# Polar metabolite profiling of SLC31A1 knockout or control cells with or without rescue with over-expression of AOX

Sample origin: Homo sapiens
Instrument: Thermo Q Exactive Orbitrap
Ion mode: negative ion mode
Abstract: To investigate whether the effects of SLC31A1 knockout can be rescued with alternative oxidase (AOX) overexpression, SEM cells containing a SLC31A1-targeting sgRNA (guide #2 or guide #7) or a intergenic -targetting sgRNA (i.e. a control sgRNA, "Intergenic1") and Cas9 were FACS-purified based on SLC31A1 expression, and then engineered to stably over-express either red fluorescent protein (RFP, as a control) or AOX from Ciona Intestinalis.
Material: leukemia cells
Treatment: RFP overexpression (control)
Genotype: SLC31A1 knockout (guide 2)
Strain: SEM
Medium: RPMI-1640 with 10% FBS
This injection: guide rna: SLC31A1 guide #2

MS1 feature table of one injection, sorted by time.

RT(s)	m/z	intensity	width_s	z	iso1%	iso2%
732	257.031	4.1e5	14	-	-	-
732	435.079	2.6e5	37	1	22	-
732	267.072	2.4e5	12	1	10	-
732	286.068	1.7e5	11	1	15	-
732	247.046	1.6e5	20	-	-	-
732	385.063	9.6e4	23	-	-	-
732	171.067	9.4e4	272	-	-	-
732	345.047	8.6e4	29	-	-	-
732	420.048	8.5e4	14	-	-	-
732	159.066	8.3e4	26	-	-	-
732	130.999	7.3e4	25	-	-	-
732	288.036	7.1e4	13	-	-	-
732	84.009	6.8e4	127	-	-	-
732	120.999	6.7e4	45	-	-	-
734	116.983	5.4e5	9	-	-	-
734	379.033	1.2e5	3	-	-	-
734	257.982	1.2e5	8	-	-	-
734	185.987	1.0e5	63	-	-	-
734	599.112	9.2e4	43	1	39	-
734	140.036	8.7e4	338	-	-	-
734	152.036	7.6e4	274	-	-	-
734	249.062	6.8e4	16	-	-	-
735	259.046	5.1e5	23	-	-	-
735	291.036	3.2e5	35	-	-	-
735	421.044	3.1e5	12	-	-	-
737	71.014	1.7e5	334	-	-	-
737	193.036	8.6e4	35	-	-	-
737	425.038	8.1e4	8	-	-	-
737	148.033	6.9e4	72	-	-	-
738	128.035	9.7e5	35	-	-	-
738	307.031	4.9e5	13	1	14	-
738	378.049	2.9e5	28	-	-	-
738	153.991	1.5e5	22	-	-	-
738	565.107	1.1e5	54	-	-	-
738	251.041	1.0e5	10	-	-	-
738	319.049	9.9e4	21	-	-	-
738	389.074	8.4e4	22	1	15	-
738	355.053	8.1e4	12	-	-	-
740	99.009	7.1e5	311	-	-	-
740	141.020	2.0e5	40	-	-	-
740	507.101	8.3e4	40	1	32	-
741	349.042	2.3e5	17	-	-	-
741	377.053	8.7e4	28	-	-	-
741	422.089	8.7e4	10	-	-	-
743	379.033	1.7e5	3	-	-	-
743	257.982	1.2e5	4	-	-	-
743	198.004	9.8e5	77	-	-	-
743	249.026	1.7e5	17	-	-	-
743	341.016	9.8e4	20	-	-	-
743	317.052	9.6e4	26	-	-	-
743	97.030	7.7e4	28	-	-	-
744	533.079	1.5e5	24	1	29	-
744	403.053	1.4e5	26	-	-	-
745	312.037	2.7e5	17	1	16	-
745	383.048	2.6e5	23	1	19	-
745	431.048	1.8e5	20	-	-	-
746	146.025	1.1e5	351	-	-	-
747	371.027	1.7e5	18	-	-	-
747	509.079	7.4e4	23	-	-	-
748	75.009	5.8e5	254	-	-	-
748	154.003	1.3e5	18	-	-	-
749	257.982	6.5e5	3	-	-	-
749	364.992	2.7e5	3	1	15	-
749	379.033	1.9e5	3	-	-	-
749	425.038	1.2e5	4	-	-	-
749	259.985	8.6e4	4	-	-	-
749	307.989	8.5e4	4	-	-	-
749	265.020	8.1e4	3	-	-	-
749	149.046	7.0e4	25	-	-	-
751	172.025	3.5e5	23	-	-	-
751	426.058	2.4e5	21	-	-	-
751	118.030	1.0e5	167	-	-	-
751	199.008	9.3e4	62	-	-	-
751	317.016	7.8e4	25	-	-	-
752	427.054	8.3e5	22	1	16	-
752	451.074	3.0e5	51	-	-	-
752	216.015	9.8e5	25	1	7	-
752	261.025	4.3e5	32	1	13	-
752	87.045	9.3e4	347	-	-	-
752	197.997	8.5e4	15	-	-	-
754	391.053	1.3e5	46	-	-	-
755	309.047	1.7e5	27	-	-	-
755	257.982	1.3e5	4	-	-	-
756	361.042	4.3e5	20	-	-	-
757	353.037	2.7e5	15	1	14	-
757	387.058	2.4e5	23	-	-	-
757	381.032	1.8e5	14	-	-	-
757	505.063	8.7e4	15	-	-	-
760	495.080	9.6e4	27	-	-	-
760	579.029	1.1e5	11	1	21	-
761	409.044	3.4e5	28	1	16	-
761	515.090	3.4e5	26	-	-	-
761	289.020	2.0e5	19	1	13	-
761	285.026	1.6e5	19	1	14	-
761	231.051	1.3e5	17	-	-	-
761	477.069	1.1e5	20	-	-	-
761	154.003	9.1e4	6	-	-	-
761	567.123	9.0e4	17	1	28	-
763	408.047	9.4e4	23	-	-	-
763	187.966	2.2e5	17	-	-	-
763	347.048	7.3e4	14	-	-	-
764	349.031	2.8e5	14	1	14	-
764	257.982	1.4e5	3	-	-	-
765	303.036	3.3e5	29	-	-	-
765	185.009	1.5e5	26	-	-	-
765	369.009	1.4e5	15	-	-	-
765	143.976	1.2e5	14	-	-	-
765	347.004	6.9e4	17	-	-	-
766	245.030	3.1e5	17	-	-	-
766	405.068	1.6e5	85	-	-	-
766	231.015	6.9e5	15	1	9	1
766	162.894	9.6e4	34	-	-	-
766	189.041	9.2e4	37	-	-	-
766	581.101	8.9e4	37	-	-	-
766	166.999	7.5e4	22	-	-	-
766	157.051	7.3e4	173	-	-	-
767	240.871	7.7e4	23	-	-	-
768	159.030	6.2e5	17	-	-	-
768	397.044	1.4e5	24	-	-	-
768	345.059	9.4e4	11	-	-	-
769	153.990	8.3e4	8	-	-	-
769	150.002	7.6e4	261	-	-	-
769	160.893	6.9e4	45	-	-	-
771	169.015	6.1e5	19	1	9	-
772	187.025	2.8e5	19	-	-	-
772	424.055	8.8e4	32	1	25	-
772	215.997	7.3e4	17	-	-	-
772	114.056	6.9e4	198	-	-	-
773	378.037	7.5e4	15	-	-	-
774	219.015	2.1e5	28	-	-	-
774	139.004	1.1e5	34	-	-	-
774	537.109	1.0e5	43	-	-	-
774	477.089	9.0e4	23	1	14	-
775	391.033	1.1e5	40	-	-	-
775	335.044	9.0e4	6	-	-	-
775	157.014	2.3e5	19	-	-	-
775	73.029	1.9e5	37	-	-	-
775	379.016	1.1e5	10	-	-	-
775	124.988	1.1e5	15	-	-	-
775	493.064	9.8e4	33	-	-	-
777	379.033	3.2e5	13	-	-	-
777	257.982	7.4e5	3	-	-	-
777	210.986	1.5e5	12	-	-	-
777	259.985	1.3e5	5	-	-	-
777	297.047	1.1e5	21	-	-	-
781	591.085	6.7e4	30	-	-	-
781	593.102	6.6e4	24	-	-	-
783	257.982	7.7e5	4	1	12	20
783	396.961	4.9e5	3	-	-	-
783	307.031	4.5e5	17	-	-	-
783	364.992	3.6e5	3	1	15	-
783	365.037	1.4e5	25	-	-	-
783	148.986	7.2e4	23	-	-	-
784	659.094	1.3e5	14	1	29	-
785	292.978	1.4e5	17	1	6	-
785	157.015	1.3e5	37	-	-	-
785	370.956	9.5e4	22	-	-	-
786	140.983	1.4e5	14	-	-	-
786	293.052	1.2e5	27	1	9	-
788	72.993	1.2e5	32	-	-	-
788	153.990	7.3e4	19	-	-	-
789	367.053	2.6e5	29	1	14	-
789	335.027	7.0e4	17	-	-	-
792	89.024	9.6e5	49	-	-	-
792	387.058	2.3e5	16	1	14	-
792	343.031	1.3e5	17	-	-	-
792	154.004	7.0e4	14	-	-	-
795	319.031	5.2e5	22	-	-	-
795	152.989	1.2e6	6	-	-	-
795	364.992	1.1e6	3	1	16	-
795	350.976	5.2e5	3	-	-	-
795	207.015	1.6e5	6	-	-	-
795	265.020	1.3e5	12	-	-	-
795	260.993	1.2e5	5	-	-	-
797	419.047	4.8e5	20	1	20	-
797	373.042	2.7e5	21	1	19	-
797	487.073	1.1e5	17	1	23	-
797	154.003	8.1e4	19	-	-	-
797	320.035	7.7e4	20	-	-	-
798	345.059	9.1e4	14	-	-	-
800	289.021	3.7e5	16	-	-	-
800	467.069	8.7e4	66	-	-	-
800	663.117	7.6e4	9	-	-	-
800	635.094	7.1e4	14	-	-	-
801	342.045	4.5e5	14	1	13	-
801	364.027	1.0e5	13	-	-	-
802	240.052	4.4e5	11	-	-	-
802	216.052	1.9e5	11	-	-	-
802	159.528	1.6e5	14	-	-	-
803	433.063	2.0e5	61	-	-	-
803	437.058	1.8e5	19	1	22	-
803	286.021	8.8e4	10	-	-	-
805	128.035	9.1e5	121	-	-	-
805	197.010	3.5e5	25	-	-	-
805	227.020	2.9e5	19	1	11	-
805	335.063	1.2e5	16	-	-	-
805	533.079	1.2e5	22	-	-	-
805	355.052	1.2e5	11	-	-	-
806	479.069	2.2e5	40	1	22	14
808	331.031	3.6e5	71	-	-	-
811	257.982	1.4e5	4	-	-	-
812	273.026	2.4e5	20	1	11	-
812	154.004	7.4e4	40	-	-	-
815	349.031	1.0e5	22	-	-	-
817	259.010	2.1e5	14	1	11	-
817	463.074	7.5e4	43	-	-	-
819	445.063	1.0e5	36	-	-	-
820	153.113	8.6e4	20	-	-	-
823	285.026	2.0e5	17	-	-	-
823	393.032	1.4e5	13	-	-	-
823	370.042	7.2e4	17	-	-	-
826	395.048	7.8e4	19	1	15	-
828	271.010	1.6e5	18	1	11	-
828	336.058	6.8e4	14	-	-	-
829	359.063	1.1e5	25	1	17	-
834	89.025	8.4e5	84	1	4	-
835	276.045	7.6e4	11	-	-	-
837	541.068	1.3e5	17	-	-	-
837	229.977	9.6e4	35	-	-	-
842	198.955	1.2e5	262	-	-	-
843	174.108	1.7e5	23	-	-	-
845	235.079	9.0e4	28	-	-	-
845	369.199	8.4e4	15	-	-	-
846	183.113	7.3e5	23	-	-	-
846	214.000	2.6e5	107	-	-	-
846	138.094	1.6e5	22	-	-	-
846	254.982	1.5e5	13	-	-	-
846	178.060	1.4e5	26	-	-	-
846	156.078	6.9e4	22	-	-	-
848	131.083	6.0e5	22	1	6	-
848	170.010	9.7e4	147	-	-	-
849	195.087	2.6e5	28	-	-	-
851	205.095	8.7e4	25	-	-	-
860	194.906	2.0e5	116	-	-	-
863	228.932	1.4e5	3	-	-	-
863	294.904	1.0e5	5	-	-	-
863	257.982	7.4e4	6	-	-	-
867	80.965	6.8e5	136	-	-	-
870	116.929	2.5e5	101	-	-	-
870	507.064	1.2e5	37	1	26	-
870	373.042	8.8e4	16	1	19	-
874	254.982	8.0e4	16	-	-	-
881	213.982	3.6e5	26	1	9	-
885	127.004	5.3e5	14	-	-	-
887	444.948	1.0e5	19	-	-	-
887	238.892	7.3e4	17	-	-	-
888	275.041	1.3e5	12	1	12	-
891	417.069	1.3e5	96	1	23	-
901	382.966	1.1e5	22	1	15	-
901	503.049	1.0e5	14	1	17	-
904	258.921	2.0e5	217	-	-	-
905	141.002	1.3e5	19	-	-	-
905	228.999	1.1e5	14	-	-	-
910	479.069	1.1e5	39	-	-	-
910	335.008	7.9e4	19	-	-	-
913	128.036	7.5e5	33	-	-	-
913	127.004	5.1e5	20	-	-	-
924	89.025	6.8e5	9	-	-	-
924	127.004	4.4e5	6	-	-	-
924	135.945	9.0e4	291	-	-	-
930	89.025	6.6e5	6	-	-	-
930	363.978	1.4e5	15	1	14	-
936	89.025	6.6e5	6	-	-	-
941	80.965	5.5e5	39	-	-	-
941	406.903	1.5e5	150	-	-	-
943	128.035	8.5e5	11	-	-	-
943	89.024	7.3e5	8	-	-	-
943	127.004	5.2e5	20	-	-	-
943	91.022	4.3e5	12	1	3	-
943	96.970	3.2e5	17	-	-	-
943	237.125	1.1e5	342	-	-	-
943	381.988	1.0e5	16	1	18	-
955	127.004	4.5e5	6	-	-	-
955	121.030	3.5e5	16	-	-	-
957	172.958	7.5e5	223	-	-	-
958	298.914	9.0e4	177	-	-	-
961	533.059	8.5e4	20	-	-	-
966	127.004	4.9e5	11	-	-	-
966	91.022	4.4e5	9	-	-	-
967	128.035	8.2e5	30	-	-	-
967	117.019	4.7e5	57	-	-	-
967	232.925	1.3e5	124	-	-	-
977	121.030	3.6e5	19	-	-	-
981	80.965	5.7e5	14	-	-	-
981	173.958	8.6e4	175	-	-	-
983	128.035	7.4e5	11	-	-	-
983	127.004	4.9e5	20	-	-	-
983	357.011	8.1e4	17	-	-	-
986	121.030	3.5e5	22	-	-	-
986	75.009	3.5e5	42	-	-	-
988	154.948	2.9e5	219	-	-	-
994	128.036	6.8e5	8	-	-	-
995	328.926	2.2e5	168	-	-	-
998	80.965	5.4e5	14	-	-	-
1000	128.036	7.5e5	6	-	-	-
1002	250.948	1.8e5	155	-	-	-
1008	91.022	3.9e5	8	-	-	-
1008	127.004	3.9e5	8	-	-	-
1012	96.977	1.0e5	11	-	-	-
1016	128.036	7.2e5	16	-	-	-
1019	89.025	6.3e5	23	-	-	-
1019	80.965	5.2e5	153	-	-	-
1019	166.055	1.0e5	339	-	-	-
1023	75.009	3.1e5	16	-	-	-
1026	314.887	1.1e5	127	-	-	-
1028	96.978	1.1e5	26	-	-	-
1030	127.004	3.8e5	6	-	-	-
1031	254.919	1.1e5	98	-	-	-
1031	172.971	1.2e5	154	-	-	-
1034	127.004	3.6e5	8	-	-	-
1036	128.036	7.1e5	9	-	-	-
1037	365.994	9.0e4	22	1	16	-
1039	354.879	7.0e4	64	-	-	-
1042	127.004	3.4e5	5	-	-	-
1045	154.960	1.0e5	143	-	-	-
1047	96.978	9.7e4	8	-	-	-
1048	204.914	9.6e4	73	-	-	-
1050	99.009	4.1e5	5	-	-	-
1050	180.958	8.6e4	140	-	-	-
1050	246.930	7.4e4	54	-	-	-
1051	89.025	6.3e5	25	-	-	-
1051	310.878	9.4e4	16	-	-	-
1053	350.871	8.3e4	8	-	-	-
1053	416.842	6.9e4	9	-	-	-
1053	127.004	4.2e5	12	-	-	-
1054	94.993	2.8e5	135	-	-	-
1056	80.012	7.0e5	6	-	-	-
1058	129.020	1.0e6	22	-	-	-
1058	99.009	4.6e5	112	-	-	-
1061	91.022	5.3e5	148	-	-	-
1062	739.763	1.2e5	6	-	-	-
1062	99.020	8.5e4	344	-	-	-
1062	439.863	6.9e4	4	-	-	-
1064	129.019	8.6e5	28	-	-	-
1064	229.027	1.1e5	9	-	-	-
1064	91.639	9.6e4	7	-	-	-
1064	845.231	8.2e4	9	-	-	-
1065	372.895	1.2e5	35	-	-	-
1065	115.004	1.9e5	7	-	-	-
1065	115.077	1.9e5	366	-	-	-
1065	98.025	1.8e5	12	-	-	-
1066	82.975	7.2e5	7	-	-	-
1066	180.926	5.3e5	28	-	-	-
1066	163.017	2.0e5	6	-	-	-
1066	91.639	1.9e5	16	-	-	-
1066	789.743	1.6e5	12	3	90	-
1066	162.903	1.5e5	6	-	-	-
1066	256.237	1.4e5	7	-	-	-
1066	156.955	1.4e5	9	-	-	-
1066	248.895	1.4e5	18	-	-	-
1066	138.015	1.4e5	6	-	-	-
1066	140.934	1.4e5	9	-	-	-
1066	270.962	1.2e5	8	-	-	-
1066	244.906	1.1e5	7	-	-	-
1066	200.958	1.1e5	12	-	-	-
1066	229.966	8.5e4	7	-	-	-
1066	394.853	6.7e4	10	-	-	-
1068	167.961	3.5e5	32	-	-	-
1068	112.987	1.3e5	6	-	-	-
1068	103.413	1.0e5	9	-	-	-
1068	400.657	9.6e4	7	-	-	-
1068	295.924	8.5e4	3	-	-	-
1069	310.953	1.0e5	26	-	-	-
1069	392.856	3.2e5	13	-	-	-
1069	162.905	2.2e5	10	-	-	-
1069	726.780	2.1e5	7	-	-	-
1069	840.765	1.3e5	6	-	-	-
1069	70.313	7.6e4	10	-	-	-
1069	285.006	7.3e4	4	-	-	-
1071	614.805	3.5e5	23	-	-	-
1071	294.768	9.2e4	9	-	-	-
1071	368.385	1.4e6	20	-	-	-
1071	719.768	6.8e5	23	-	-	-
1071	246.898	5.1e5	20	-	-	-
1071	228.942	4.2e5	28	-	-	-
1071	352.863	4.1e5	16	-	-	-
1071	270.929	4.1e5	23	-	-	-
1071	134.973	3.6e5	26	-	-	-
1071	865.732	2.1e5	15	-	-	-
1071	230.948	2.0e5	11	-	-	-
1071	378.887	2.0e5	10	-	-	-
1071	229.025	1.9e5	15	-	-	-
1071	360.895	1.6e5	27	-	-	-
1071	377.911	1.4e5	16	-	-	-
1071	228.837	1.4e5	6	-	-	-
1071	306.922	1.3e5	37	-	-	-
1071	441.895	1.3e5	6	-	-	-
1071	120.972	1.1e5	80	-	-	-
1071	335.058	1.0e5	13	-	-	-
1071	684.112	1.0e5	6	-	-	-
1071	454.853	9.8e4	13	-	-	-
1071	74.962	9.4e4	19	-	-	-
1071	254.930	8.3e4	23	-	-	-
1072	458.827	1.7e5	19	-	-	-
1072	334.930	1.5e5	26	-	-	-
1072	294.877	1.4e5	25	-	-	-
1072	611.815	9.6e4	12	-	-	-
1072	587.853	8.9e4	22	-	-	-
1072	931.699	5.5e5	20	-	-	-
1072	860.054	4.4e5	25	-	-	-
